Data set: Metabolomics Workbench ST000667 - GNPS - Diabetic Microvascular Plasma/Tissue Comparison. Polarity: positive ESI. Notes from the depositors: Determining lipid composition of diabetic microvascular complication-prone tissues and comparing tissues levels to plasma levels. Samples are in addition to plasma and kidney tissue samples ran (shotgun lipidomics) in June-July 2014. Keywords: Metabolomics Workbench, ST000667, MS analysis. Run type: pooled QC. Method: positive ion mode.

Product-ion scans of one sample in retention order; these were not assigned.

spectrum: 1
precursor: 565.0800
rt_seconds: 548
mz_values: [116.9733,195.0361,268.9486,310.9980,329.0090,353.0399,371.0543,565.0786]
intensity_values: [2.3,25.3,3.4,8.1,13.8,2.7,100.0,6.5]

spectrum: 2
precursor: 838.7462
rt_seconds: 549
mz_values: [521.4528,523.4703,547.4708,549.4868,551.5012,565.4773,575.5051,577.5137,803.7056,821.7187,838.7434]
intensity_values: [6.7,4.6,47.1,100.0,4.6,2.9,7.0,8.2,20.0,14.9,45.1]

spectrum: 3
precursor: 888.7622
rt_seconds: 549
mz_values: [261.2214,571.4720,573.4846,575.5026,577.5137,589.4799,590.4852,591.4932,597.4858,599.5012,601.5148,603.5313,615.4969,617.5123,703.6563,835.7094,853.7250,871.7311,888.7591]
intensity_values: [2.0,9.1,9.3,37.7,3.0,9.8,2.8,9.6,13.0,4.7,14.3,3.0,11.0,9.7,2.3,4.8,100.0,8.9,98.3]

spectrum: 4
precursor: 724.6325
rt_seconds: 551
mz_values: [266.2558,421.3318,422.3342,423.3433,424.3492,425.3522,426.3655,427.3670,591.5236,603.5355,604.5353,605.5385,619.5540,707.6074,724.6296]
intensity_values: [1.0,1.1,3.1,14.0,29.9,24.3,2.8,2.5,1.0,2.2,11.9,33.8,0.7,1.9,100.0]

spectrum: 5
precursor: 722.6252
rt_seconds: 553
mz_values: [263.2377,407.3117,421.3283,423.3451,425.3610,549.4843,589.5167,603.5312,617.5468,705.5937,722.6272]
intensity_values: [2.1,1.6,33.7,36.2,26.3,2.1,1.7,62.7,3.3,1.9,100.0]

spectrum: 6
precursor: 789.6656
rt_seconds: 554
mz_values: [59.0639,184.0730,185.0746,195.0296,217.0140,339.2902,401.1972,491.4202,492.4086,546.4397,576.5049,600.4896,601.4843,603.5265,604.5353,674.6193,772.6373,789.6629]
intensity_values: [7.7,10.9,1.3,0.6,1.1,1.6,3.2,1.2,2.1,0.7,1.0,0.7,1.6,2.5,17.6,0.7,1.3,100.0]

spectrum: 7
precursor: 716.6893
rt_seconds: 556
mz_values: [59.0634,411.3457,412.3541,437.3610,438.3667,460.3477,577.5135,600.5004,600.5200,714.2782,714.3720,716.6884]
intensity_values: [44.1,1.8,1.1,2.1,1.2,1.7,2.6,1.6,1.2,1.3,1.2,100.0]

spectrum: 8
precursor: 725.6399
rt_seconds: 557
mz_values: [59.0626,138.1310,482.4041,605.5715,627.5208,627.5556,665.6560,708.4880,716.5906,725.6335]
intensity_values: [18.7,1.0,3.2,2.1,0.8,3.2,5.2,1.1,6.8,100.0]

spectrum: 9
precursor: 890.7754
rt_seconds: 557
mz_values: [261.2214,573.4832,575.5003,577.5141,591.4884,593.5060,599.5004,601.5148,603.5297,617.5067,619.5195,837.7238,855.7374,873.7419,890.7740]
intensity_values: [2.9,37.6,34.6,11.2,3.9,2.6,27.1,30.9,7.6,4.2,2.3,7.1,100.0,14.4,61.6]

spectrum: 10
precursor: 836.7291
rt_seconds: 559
mz_values: [313.2726,521.4589,523.4730,537.4468,549.4857,551.5004,563.4644,565.4829,577.5126,591.4930,651.5339,819.7017,836.7262]
intensity_values: [1.2,2.6,2.8,7.1,33.2,7.0,52.4,23.0,5.3,8.8,4.1,10.5,100.0]

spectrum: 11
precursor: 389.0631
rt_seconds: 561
mz_values: [116.9687,134.9791,152.9893,195.0364,329.0081,371.0542,389.0645]
intensity_values: [29.9,4.6,2.0,100.0,2.3,18.0,7.2]

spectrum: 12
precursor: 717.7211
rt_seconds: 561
mz_values: [59.0637,60.0676,184.0786,602.5133,640.6321,715.3704]
intensity_values: [100.0,7.1,2.4,6.0,2.2,3.6]

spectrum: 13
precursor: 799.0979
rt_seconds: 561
mz_values: [217.0172,393.0365,411.0461,605.0746,781.6255,799.1033]
intensity_values: [59.8,3.2,100.0,23.6,2.6,12.1]

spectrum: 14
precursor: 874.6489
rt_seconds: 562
mz_values: [184.0734,217.0195,425.3968,575.5020,577.5015,601.4691,680.6183,688.6338,689.6384,857.7268,874.6432]
intensity_values: [3.2,14.1,2.3,3.8,2.9,2.2,32.2,2.3,100.0,3.9,77.9]

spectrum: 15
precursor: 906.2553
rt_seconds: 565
mz_values: [147.0656,149.0446,207.0327,221.0848,225.0426,239.0950,266.9992,281.0518,295.1039,299.0621,341.0183,355.0703,359.0287,369.1217,400.9844,415.0364,429.0883,489.0547,503.1058,577.1252,651.1442,889.2272,903.3486,906.2536]
intensity_values: [1.4,1.3,2.6,11.2,1.9,1.7,2.3,12.7,5.2,3.6,14.2,38.7,4.0,2.4,2.5,5.1,53.3,2.6,7.3,2.6,3.0,5.7,2.3,100.0]

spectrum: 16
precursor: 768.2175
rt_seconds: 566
mz_values: [207.0322,208.0357,223.0655,224.0669,225.0421,267.0034,268.9841,281.0501,282.0546,283.0432,285.0095,297.0842,298.0815,299.0636,341.0193,342.0170,343.0146,355.0703,356.0702,357.0604,371.1027,372.0990,372.1163,373.1012,415.0346,429.0919,430.0982,431.0752,445.1176,446.1228,489.3847,503.1155,519.1308,595.4826,597.4837,768.2253]
intensity_values: [13.9,8.7,46.1,6.1,13.7,13.8,6.7,52.3,20.1,9.5,14.0,26.2,6.4,21.9,30.9,17.3,5.4,100.0,23.7,14.0,95.1,18.2,12.4,22.2,6.0,36.3,21.0,9.7,38.2,17.7,6.5,6.6,6.7,10.0,7.1,75.6]

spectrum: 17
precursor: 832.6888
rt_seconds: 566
mz_values: [59.0646,221.0878,281.0509,299.0608,355.0668,415.0293,503.0966,533.4164,547.4666,549.4833,559.4451,573.4795,575.5012,576.4911,577.4854,577.5165,601.5135,603.5294,647.5797,649.5161,691.6450,797.6783,814.7465,815.6726,815.7048,832.6937]
intensity_values: [1.1,1.6,2.0,1.2,6.1,1.0,1.6,1.5,4.7,2.2,1.7,8.9,47.5,2.3,1.0,3.1,19.2,12.3,3.7,2.6,1.0,2.2,1.7,4.0,2.1,100.0]

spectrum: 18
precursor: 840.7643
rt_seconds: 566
mz_values: [521.4498,542.4271,549.4861,551.5015,552.5021,566.4816,567.4893,574.4982,601.5075,775.5505,805.7229,823.7336,840.7560]
intensity_values: [3.1,2.0,94.3,100.0,2.2,2.3,6.8,2.8,2.3,2.1,13.4,20.0,49.0]

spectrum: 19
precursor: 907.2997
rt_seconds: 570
mz_values: [207.0337,221.0839,222.0857,281.0511,282.0507,295.1035,296.1041,299.0619,341.0184,342.0187,355.0692,356.0701,359.0257,415.0369,416.0373,429.0890,430.0891,503.1082,504.1043,607.4932,890.2327]
intensity_values: [4.9,22.7,8.2,23.6,11.1,8.6,4.6,6.2,28.6,17.1,82.3,50.9,5.3,7.0,5.4,100.0,93.5,8.9,10.0,4.9,14.2]

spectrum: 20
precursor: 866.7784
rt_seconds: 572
mz_values: [549.4852,551.4989,566.4824,567.4884,575.5012,577.5161,578.5181,579.5281,592.5001,593.5049,831.7418,849.7465,866.7736]
intensity_values: [33.0,9.4,2.4,3.2,42.7,100.0,2.2,4.4,7.9,13.8,14.1,16.2,66.3]

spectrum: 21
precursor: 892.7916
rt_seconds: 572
mz_values: [339.2886,573.4841,575.5013,576.5018,577.5145,578.5200,579.5231,591.4949,592.4991,593.5020,595.5147,601.5170,603.5337,604.5381,605.5397,617.5102,618.5145,619.5201,621.5356,839.7458,857.7574,875.7598,892.7903]
intensity_values: [2.4,11.0,86.6,3.5,63.8,3.3,4.1,2.6,6.2,10.2,2.2,58.7,73.0,2.2,4.8,2.7,4.6,10.6,2.0,5.4,76.7,25.9,100.0]

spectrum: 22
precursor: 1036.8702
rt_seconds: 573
mz_values: [264.2674,574.5503,592.5646,1018.8588,1036.8650]
intensity_values: [3.4,13.2,10.1,100.0,37.8]

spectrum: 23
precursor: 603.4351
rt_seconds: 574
mz_values: [95.0873,109.1006,125.1327,133.1031,154.0630,159.1119,161.1357,163.1475,173.1391,175.1471,197.0798,197.1050,201.1607,203.1758,211.0981,213.1660,215.1777,217.1920,227.1750,231.1027,237.1115,259.2455,263.1302,265.2609,285.2528,313.2868,353.3085,393.3551,409.0277,409.0691,441.3062,507.3398,543.4214,585.4282,585.4374,603.4350]
intensity_values: [1.1,1.0,1.1,1.3,3.0,1.2,2.5,1.2,1.3,2.1,23.3,1.9,1.0,2.4,2.1,1.1,1.1,1.6,1.5,1.1,1.7,3.5,3.6,2.0,3.3,1.7,2.3,1.9,1.5,1.0,1.5,2.8,1.7,1.2,2.4,100.0]

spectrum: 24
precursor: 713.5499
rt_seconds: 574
mz_values: [109.1053,147.1192,151.0751,177.1638,182.0552,189.1691,197.0809,217.1978,223.1145,245.2333,263.1298,285.2615,301.1833,303.1668,393.3677,411.3404,411.3552,412.3373,412.3510,439.3827,440.3821,441.3018,467.4090,481.3416,496.4483,524.4683,529.4754,537.3896,551.5010,552.4960,579.5239,579.5509,580.5433,631.4646,681.5498,713.5469]
intensity_values: [1.0,0.8,0.7,1.6,0.6,1.4,16.5,0.7,1.0,0.9,0.7,0.9,0.8,0.6,0.7,1.3,2.2,2.0,2.9,8.0,9.9,0.9,1.2,1.0,1.1,1.5,1.0,1.8,1.6,1.1,0.8,0.8,4.5,3.4,0.9,100.0]

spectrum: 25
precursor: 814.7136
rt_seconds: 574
mz_values: [95.0868,109.1018,121.1013,123.1168,135.1169,147.1169,149.1322,150.1356,163.1478,175.1479,177.1643,181.0858,197.0809,198.0842,199.0857,231.1021,237.1128,238.1145,251.1266,517.4238,519.4362,521.4561,543.4396,547.4696,569.4550,573.4868,575.4992,599.5013,601.5636,647.4926,673.5085,715.5528,765.6053,779.6231,796.6346,797.6334]
intensity_values: [2.8,3.0,3.2,2.7,3.7,2.8,5.6,3.1,3.6,2.8,3.7,2.9,78.7,33.5,9.9,2.7,6.6,3.8,2.7,11.8,4.2,5.8,8.9,10.6,5.0,12.2,3.8,6.8,3.2,2.9,2.7,4.5,4.7,13.4,3.8,100.0]

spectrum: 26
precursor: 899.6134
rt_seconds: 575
mz_values: [617.5172,817.6069,899.6150]
intensity_values: [2.4,100.0,19.5]

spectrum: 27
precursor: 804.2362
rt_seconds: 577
mz_values: [223.0606,281.0515,355.0723,371.1031,429.0954,445.1214,499.6835,500.6908,504.4156,505.4186,506.4224,507.4358,508.4410,520.4332,523.5138,529.4221,531.4468,532.4496,545.4500,548.4736,560.4987,562.4772,573.4858,574.4988,576.5153,577.5102,586.4976,588.5149,601.5322,602.5190,611.8867,688.6259,688.6407,786.6431,786.6608,804.2386]
intensity_values: [26.5,26.4,71.8,87.0,27.2,30.0,39.7,15.7,13.8,38.9,47.3,13.8,37.1,13.5,12.0,10.6,13.1,34.9,12.3,48.8,10.4,16.6,22.0,45.2,21.6,48.5,11.7,37.2,23.6,66.1,26.5,11.5,23.0,12.3,27.0,100.0]

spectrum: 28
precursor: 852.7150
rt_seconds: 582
mz_values: [196.1007,243.1795,355.0740,372.0966,507.4218,521.4614,533.4630,535.3266,547.4604,547.4776,551.4948,555.4292,555.4565,565.5001,579.4994,579.5546,593.5460,595.4662,601.5283,607.4661,770.6248,794.6373,794.6683,801.5995,801.6594,817.6652,817.6985,819.6490,835.6616,835.6831,835.7051,835.7275,845.6445]
intensity_values: [9.6,10.7,16.2,6.6,46.5,11.8,7.9,11.9,18.1,12.1,28.3,28.4,4.1,8.2,65.7,37.3,25.1,12.6,38.0,12.7,98.2,75.8,9.7,24.3,19.5,48.5,9.8,19.7,17.4,9.6,14.9,5.0,100.0]

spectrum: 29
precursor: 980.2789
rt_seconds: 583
mz_values: [147.0656,149.0449,207.0322,221.0844,225.0424,239.0955,266.9985,281.0510,295.1027,299.0615,326.9651,341.0180,355.0699,359.0283,369.1216,400.9843,415.0360,429.0877,475.0008,489.0528,503.1059,563.0748,577.1227,651.1419,725.1614,947.2164,963.2454,977.1153,980.2703]
intensity_values: [1.7,1.3,2.3,10.9,1.9,1.8,1.7,19.8,5.8,7.0,1.2,11.4,26.8,3.3,3.9,1.5,8.3,38.0,1.1,1.6,34.4,1.0,1.5,1.2,1.8,0.9,8.2,2.8,100.0]

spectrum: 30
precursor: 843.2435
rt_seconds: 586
mz_values: [237.2210,261.2203,263.2363,311.2599,543.4395,545.4553,546.4610,547.4706,571.4705,572.4787,573.4851,597.4861,599.5015,601.5136,807.6819,825.6938]
intensity_values: [2.2,4.1,2.4,2.1,4.7,74.5,2.8,50.8,100.0,3.3,20.2,5.4,40.6,2.2,5.2,36.9]

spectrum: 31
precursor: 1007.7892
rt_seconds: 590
mz_values: [59.0643,116.9694,152.9872,182.1815,184.0713,195.0356,259.0604,661.4752,771.6277,771.6575,813.6785,849.6789,849.7042,873.6796,873.7113,874.6958,922.7250,925.7198,925.7560,925.7778,939.6436,947.6271,954.8201,963.6321,973.6908,975.7904,990.8552]
intensity_values: [22.0,6.2,2.4,3.9,5.2,100.0,35.3,7.4,14.6,51.1,21.9,25.1,8.4,26.9,17.0,11.3,5.8,26.2,11.2,14.6,8.8,14.8,8.9,17.8,9.0,12.0,67.2]

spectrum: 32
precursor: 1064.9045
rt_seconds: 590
mz_values: [264.2680,602.5839,604.6007,620.5948,1046.8911,1064.9009]
intensity_values: [3.6,14.9,2.1,11.3,100.0,28.6]

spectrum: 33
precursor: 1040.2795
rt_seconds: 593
mz_values: [221.0795,264.2754,265.2763,281.0524,295.1022,299.0667,341.0168,355.0682,359.0278,415.0360,429.0695,429.0879,429.1050,503.1107,521.4936,604.6025,621.6064,621.6345,739.6259,797.6857,823.6999,859.8351,1004.8794,1021.8547,1021.8845,1021.9203,1022.8941,1022.9467,1040.2781]
intensity_values: [1.6,1.9,1.6,5.1,1.5,1.9,5.4,12.0,1.2,4.8,1.3,2.9,2.7,4.8,2.0,8.7,1.1,2.1,1.2,1.2,2.5,6.9,43.0,2.1,11.1,2.1,34.0,6.2,100.0]

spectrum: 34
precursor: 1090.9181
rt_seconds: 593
mz_values: [264.2673,628.5992,630.6126,646.6075,648.6256,790.6483,791.6595,1072.9042,1073.9066,1090.9064]
intensity_values: [2.2,12.2,4.5,10.6,4.5,2.3,4.2,100.0,2.4,76.9]

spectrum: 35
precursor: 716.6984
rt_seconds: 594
mz_values: [59.0633,203.1842,267.9840,575.5063,601.5151,601.5516,627.2670,698.7308,699.4920,699.6133,716.7081]
intensity_values: [12.4,3.0,2.6,12.6,14.8,1.3,5.3,1.4,1.4,20.8,100.0]

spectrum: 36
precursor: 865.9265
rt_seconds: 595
mz_values: [300.1962,334.8530,549.4833,550.4934,551.5171,552.5066,566.4655,566.5327,574.4644,577.5108,577.5453,578.5157,579.5377,591.4999,592.5074,604.5496,605.5326,606.5390,606.5708,787.5687,797.6688,799.6671,805.5946,807.5847,823.7111,835.6647,848.7498,848.8122]
intensity_values: [6.8,2.4,20.0,6.2,15.4,28.6,21.8,12.5,23.6,62.6,6.3,100.0,3.2,55.4,25.5,9.7,44.0,57.5,3.2,11.0,37.0,11.1,33.5,11.2,11.3,28.4,97.4,15.3]

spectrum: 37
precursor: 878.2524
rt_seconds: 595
mz_values: [102.0948,147.0701,207.0352,221.0835,223.0624,263.2321,266.9995,281.0515,285.0125,297.0801,299.0529,299.0707,337.2681,341.0170,355.0723,371.0989,415.0441,429.0869,429.1048,429.1126,443.4022,445.1255,469.3664,503.0942,503.1127,547.4578,597.4800,599.4990,601.4911,611.4799,625.5043,651.1430,873.6667,873.7067,878.2527]
intensity_values: [2.1,2.6,4.0,2.6,10.0,3.4,14.3,27.3,3.6,21.6,3.6,2.9,6.4,23.6,100.0,83.0,4.3,33.6,7.1,10.6,4.4,51.8,6.1,3.2,7.1,3.3,17.9,15.5,6.9,6.9,5.3,10.8,22.8,28.8,85.4]

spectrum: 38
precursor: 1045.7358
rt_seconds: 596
mz_values: [116.9687,195.0369,823.6605,823.7293,851.6970,923.7285,923.7657,955.8001,1042.4773,1045.7329]
intensity_values: [6.1,100.0,7.0,6.3,5.3,7.8,4.5,5.3,3.2,71.9]

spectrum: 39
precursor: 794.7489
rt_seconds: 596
mz_values: [263.2373,264.2381,492.4080,493.4222,494.4273,495.4334,496.4435,497.4447,519.4393,520.4426,521.4476,522.4580,523.4618,524.4760,525.4819,547.4706,548.4716,549.4774,550.4888,551.4922,575.5018,576.5035,577.5070,578.5170,579.5226,604.5357,605.5407,777.6827,792.1606]
intensity_values: [3.3,4.1,3.5,10.8,23.7,45.6,63.3,59.2,25.2,79.1,100.0,66.7,72.3,5.3,3.4,21.9,65.2,90.2,21.7,28.3,12.8,59.9,83.4,9.2,11.9,6.0,11.5,8.4,6.1]

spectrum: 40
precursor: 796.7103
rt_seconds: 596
mz_values: [264.2455,265.2513,341.2992,495.4206,495.4461,496.4489,497.4288,497.4527,498.4376,498.4605,499.4602,520.4377,520.4708,521.4431,521.4667,522.4534,523.4587,524.4724,525.4634,548.4771,549.4693,550.4780,551.4875,552.4804,553.5007,576.5146,577.4977,577.5258,578.5134,578.5339,579.4891,579.5179,581.5208,606.5541,655.5755,796.7183]
intensity_values: [1.0,1.8,1.2,3.5,2.5,9.6,3.6,8.9,5.4,3.8,6.6,2.7,1.1,5.5,2.9,15.2,17.3,8.5,2.8,4.0,9.8,13.3,8.8,3.8,2.6,1.7,3.8,2.9,2.9,3.1,1.2,6.5,1.6,3.0,2.5,100.0]
